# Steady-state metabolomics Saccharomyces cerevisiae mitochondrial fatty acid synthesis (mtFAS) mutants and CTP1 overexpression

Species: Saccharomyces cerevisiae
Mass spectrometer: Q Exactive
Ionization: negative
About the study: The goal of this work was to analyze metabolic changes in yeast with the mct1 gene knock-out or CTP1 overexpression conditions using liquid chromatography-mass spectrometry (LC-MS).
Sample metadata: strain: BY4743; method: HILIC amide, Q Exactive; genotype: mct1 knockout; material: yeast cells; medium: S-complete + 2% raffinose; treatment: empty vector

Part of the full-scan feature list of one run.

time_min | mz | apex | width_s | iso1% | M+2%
4.79 | 194.029 | 2.2e6 | 2 | - | -
4.79 | 82.030 | 5.0e6 | 2 | - | -
4.80 | 97.005 | 2.5e6 | 3 | - | -
4.80 | 108.034 | 1.5e6 | 8 | - | -
4.81 | 253.217 | 1.9e6 | 3 | - | -
4.81 | 685.351 | 1.8e6 | 3 | - | -
4.82 | 82.030 | 5.3e6 | 2 | - | -
4.82 | 82.041 | 4.7e6 | 2 | - | -
4.83 | 136.892 | 4.8e6 | 2 | - | -
4.83 | 129.034 | 1.7e6 | 4 | - | -
4.83 | 197.047 | 1.4e6 | 17 | - | -
4.83 | 131.041 | 3.4e6 | 1 | - | -
4.83 | 134.041 | 1.7e6 | 4 | - | -
4.84 | 134.051 | 8.6e6 | 3 | - | -
4.85 | 82.041 | 4.8e6 | 1 | - | -
4.85 | 530.283 | 4.2e6 | 5 | - | -
4.85 | 553.334 | 3.5e6 | 2 | - | -
4.85 | 249.992 | 1.4e6 | 4 | - | -
4.88 | 539.319 | 1.7e6 | 2 | - | -
4.88 | 293.127 | 1.5e6 | 5 | - | -
4.90 | 82.030 | 5.6e6 | 2 | - | -
4.90 | 82.041 | 4.7e6 | 2 | - | -
4.90 | 106.046 | 3.0e6 | 2 | - | -
4.91 | 97.005 | 3.4e6 | 7 | - | -
4.91 | 136.892 | 9.8e6 | 1 | - | -
4.91 | 135.895 | 3.4e6 | 2 | - | -
4.92 | 580.362 | 1.4e6 | 13 | - | -
4.93 | 82.030 | 4.7e6 | 3 | - | -
4.93 | 101.000 | 1.4e6 | 4 | - | -
4.93 | 106.045 | 4.3e6 | 4 | - | -
4.93 | 106.036 | 1.4e6 | 2 | - | -
4.93 | 685.350 | 2.0e6 | 7 | - | -
4.93 | 628.367 | 1.3e6 | 1 | - | -
4.94 | 538.315 | 5.5e6 | 2 | - | -
4.94 | 134.042 | 2.0e6 | 5 | - | -
4.96 | 175.026 | 1.7e6 | 8 | - | -
4.96 | 94.005 | 1.9e6 | 4 | - | -
4.97 | 159.031 | 7.8e6 | 4 | - | -
4.97 | 121.028 | 4.0e6 | 2 | - | -
4.97 | 146.047 | 2.9e6 | 7 | - | -
4.97 | 102.010 | 2.5e6 | 3 | - | -
4.97 | 177.042 | 2.1e6 | 4 | - | -
4.97 | 171.031 | 1.9e6 | 11 | - | -
4.97 | 156.032 | 1.8e6 | 3 | - | -
4.97 | 147.040 | 1.7e6 | 2 | - | -
4.97 | 108.034 | 1.5e6 | 7 | - | -
4.97 | 224.058 | 1.4e6 | 9 | - | -
4.97 | 120.061 | 1.3e6 | 16 | - | -
4.97 | 183.031 | 1.3e6 | 12 | - | -
4.97 | 119.025 | 7.3e6 | 7 | 11 | -
4.97 | 155.037 | 6.6e6 | 4 | - | -
4.97 | 182.047 | 6.2e6 | 4 | - | -
4.97 | 170.047 | 6.1e6 | 4 | - | -
4.97 | 82.041 | 5.4e6 | 3 | - | -
4.97 | 158.036 | 4.2e6 | 16 | - | -
4.97 | 238.085 | 3.1e6 | 8 | - | -
4.97 | 141.021 | 2.9e6 | 3 | - | -
4.97 | 208.063 | 2.8e6 | 3 | - | -
4.97 | 158.055 | 2.6e6 | 4 | - | -
4.97 | 197.058 | 2.4e6 | 4 | - | -
4.97 | 121.060 | 2.0e6 | 7 | - | -
4.97 | 291.111 | 2.0e6 | 7 | - | -
4.97 | 235.074 | 1.9e6 | 9 | - | -
4.97 | 276.100 | 1.8e6 | 8 | - | -
4.97 | 154.041 | 1.7e6 | 4 | - | -
4.97 | 185.058 | 1.5e6 | 3 | - | -
4.97 | 262.084 | 1.4e6 | 8 | - | -
4.97 | 130.029 | 1.4e6 | 4 | - | -
4.97 | 303.111 | 1.4e6 | 4 | - | -
4.98 | 104.026 | 3.4e6 | 4 | - | -
4.98 | 120.044 | 1.4e6 | 5 | - | -
4.98 | 82.030 | 4.3e6 | 1 | - | -
4.98 | 530.283 | 3.8e6 | 1 | - | -
4.99 | 136.015 | 1.9e6 | 7 | - | -
5.00 | 553.334 | 3.4e6 | 3 | - | -
5.00 | 134.895 | 8.4e6 | 2 | - | -
5.00 | 134.042 | 3.4e6 | 2 | - | -
5.00 | 170.024 | 3.1e6 | 2 | - | -
5.00 | 259.021 | 2.0e6 | 2 | - | -
5.00 | 129.020 | 2.0e6 | 7 | - | -
5.00 | 279.111 | 1.8e6 | 7 | - | -
5.00 | 305.127 | 1.7e6 | 3 | - | -
5.02 | 82.030 | 3.8e6 | 1 | - | -
5.03 | 124.015 | 2.9e6 | 2 | - | -
5.03 | 119.045 | 2.4e6 | 3 | - | -
5.03 | 133.016 | 2.0e6 | 3 | - | -
5.03 | 101.000 | 1.4e6 | 3 | - | -
5.03 | 238.073 | 1.4e6 | 7 | - | -
5.03 | 120.021 | 7.6e6 | 3 | - | -
5.03 | 108.021 | 5.3e6 | 3 | - | -
5.03 | 97.005 | 3.2e6 | 2 | - | -
5.03 | 130.046 | 2.3e6 | 4 | - | -
5.03 | 129.034 | 1.7e6 | 3 | - | -
5.03 | 119.049 | 1.6e6 | 3 | - | -
5.03 | 576.341 | 1.4e6 | 8 | - | -
5.04 | 93.010 | 8.8e6 | 14 | - | -
5.04 | 147.031 | 8.8e6 | 3 | - | -
5.04 | 143.037 | 7.5e6 | 3 | - | -
5.04 | 82.041 | 5.8e6 | 2 | - | -
5.04 | 132.021 | 4.1e6 | 3 | - | -
5.04 | 111.020 | 3.8e6 | 3 | - | -
5.04 | 141.021 | 3.6e6 | 3 | - | -
5.04 | 131.041 | 3.5e6 | 3 | - | -
5.04 | 118.005 | 3.4e6 | 2 | - | -
5.04 | 81.046 | 3.3e6 | 23 | - | -
5.04 | 144.044 | 3.3e6 | 3 | - | -
5.04 | 145.016 | 3.2e6 | 2 | - | -
5.04 | 186.042 | 3.1e6 | 7 | - | -
5.04 | 135.020 | 3.0e6 | 3 | - | -
5.04 | 144.021 | 3.0e6 | 3 | - | -
5.04 | 102.010 | 2.7e6 | 3 | - | -
5.04 | 239.069 | 2.6e6 | 1 | - | -
5.04 | 189.042 | 2.3e6 | 8 | - | -
5.04 | 77.014 | 2.2e6 | 3 | - | -
5.04 | 198.042 | 2.0e6 | 3 | - | -
5.04 | 226.085 | 2.0e6 | 8 | - | -
5.04 | 114.010 | 1.7e6 | 2 | - | -
5.04 | 225.053 | 1.5e6 | 1 | - | -
5.04 | 209.058 | 1.5e6 | 2 | - | -
5.04 | 109.005 | 1.5e6 | 3 | - | -
5.04 | 183.043 | 1.4e6 | 3 | - | -
5.06 | 136.892 | 3.6e6 | 1 | - | -
5.07 | 528.286 | 8.9e6 | 2 | - | -
5.07 | 538.315 | 5.5e6 | 6 | - | -
5.07 | 530.283 | 2.8e6 | 2 | 21 | -
5.07 | 190.055 | 1.6e6 | 13 | - | -
5.07 | 627.364 | 6.3e6 | 2 | 32 | -
5.07 | 82.030 | 5.4e6 | 4 | - | -
5.07 | 133.041 | 3.1e6 | 1 | - | -
5.08 | 135.895 | 3.6e6 | 2 | - | -
5.08 | 233.972 | 2.7e6 | 2 | - | -
5.09 | 218.068 | 2.0e6 | 4 | - | -
5.09 | 82.041 | 4.9e6 | 3 | - | -
5.09 | 133.041 | 4.3e6 | 1 | - | -
5.09 | 84.029 | 2.5e6 | 6 | - | -
5.10 | 151.099 | 1.4e6 | 4 | - | -
5.11 | 106.045 | 4.3e6 | 5 | - | -
5.11 | 135.057 | 1.7e6 | 7 | - | -
5.11 | 253.217 | 1.5e6 | 6 | - | -
5.11 | 134.041 | 2.4e6 | 3 | - | -
5.11 | 563.347 | 1.5e6 | 6 | - | -
5.11 | 173.058 | 1.7e6 | 3 | - | -
5.12 | 106.037 | 1.7e6 | 4 | - | -
5.12 | 103.018 | 1.3e6 | 5 | - | -
5.13 | 148.063 | 3.0e6 | 13 | - | -
5.13 | 90.013 | 1.4e6 | 5 | - | -
5.13 | 118.045 | 1.3e6 | 2 | - | -
5.14 | 124.016 | 2.5e6 | 1 | - | -
5.14 | 133.041 | 5.1e6 | 3 | - | -
5.15 | 82.041 | 4.6e6 | 3 | - | -
5.15 | 106.036 | 1.5e6 | 4 | - | -
5.16 | 133.041 | 4.6e6 | 2 | - | -
5.16 | 118.005 | 2.7e6 | 5 | - | -
5.16 | 94.005 | 1.7e6 | 4 | - | -
5.16 | 135.971 | 1.6e6 | 2 | - | -
5.17 | 170.024 | 5.5e6 | 1 | - | -
5.17 | 135.895 | 5.1e6 | 1 | - | -
5.17 | 233.972 | 4.6e6 | 1 | - | -
5.17 | 132.901 | 2.4e6 | 2 | - | -
5.17 | 234.956 | 1.9e6 | 1 | - | -
5.17 | 172.021 | 1.9e6 | 1 | - | -
5.17 | 281.036 | 1.4e6 | 2 | - | -
5.17 | 135.035 | 5.8e6 | 3 | - | -
5.18 | 553.334 | 3.2e6 | 10 | - | -
5.18 | 627.364 | 4.5e6 | 4 | - | -
5.19 | 120.061 | 1.4e6 | 2 | - | -
5.20 | 99.020 | 4.7e6 | 2 | - | -
5.20 | 102.010 | 2.4e6 | 2 | - | -
5.20 | 156.032 | 1.6e6 | 2 | - | -
5.20 | 91.034 | 1.8e6 | 3 | - | -
5.21 | 133.041 | 5.5e6 | 2 | - | -
5.21 | 110.044 | 1.3e6 | 3 | - | -
5.22 | 136.892 | 2.4e6 | 1 | - | -
5.23 | 134.895 | 9.6e6 | 1 | - | -
5.23 | 279.039 | 5.8e6 | 3 | - | -
5.23 | 234.957 | 3.2e6 | 1 | - | -
5.25 | 82.030 | 3.7e6 | 1 | - | -
5.25 | 133.041 | 3.6e6 | 2 | - | -
5.25 | 82.041 | 3.6e6 | 3 | - | -
5.27 | 106.045 | 1.9e6 | 2 | - | -
5.27 | 103.018 | 1.3e6 | 3 | - | -
5.27 | 134.054 | 2.9e6 | 3 | - | -
5.28 | 136.892 | 7.2e6 | 2 | - | -
5.28 | 233.972 | 3.2e6 | 2 | - | -
5.28 | 134.042 | 2.6e6 | 3 | - | -
5.29 | 133.041 | 5.2e6 | 3 | - | -
5.29 | 82.041 | 5.1e6 | 2 | - | -
5.29 | 111.020 | 4.3e6 | 23 | - | -
5.29 | 107.038 | 3.5e6 | 2 | - | -
5.29 | 108.034 | 1.8e6 | 2 | - | -
5.29 | 188.047 | 1.5e6 | 7 | - | -
5.29 | 82.030 | 5.3e6 | 3 | - | -
5.30 | 135.895 | 3.0e6 | 1 | - | -
5.30 | 136.892 | 7.1e6 | 1 | - | -
5.30 | 233.972 | 3.7e6 | 1 | - | -
5.30 | 342.987 | 1.8e6 | 1 | - | -
5.31 | 134.043 | 2.5e6 | 2 | - | -
5.32 | 82.030 | 4.4e6 | 1 | - | -
5.32 | 82.041 | 5.2e6 | 2 | - | -
5.33 | 174.042 | 3.0e6 | 4 | - | -
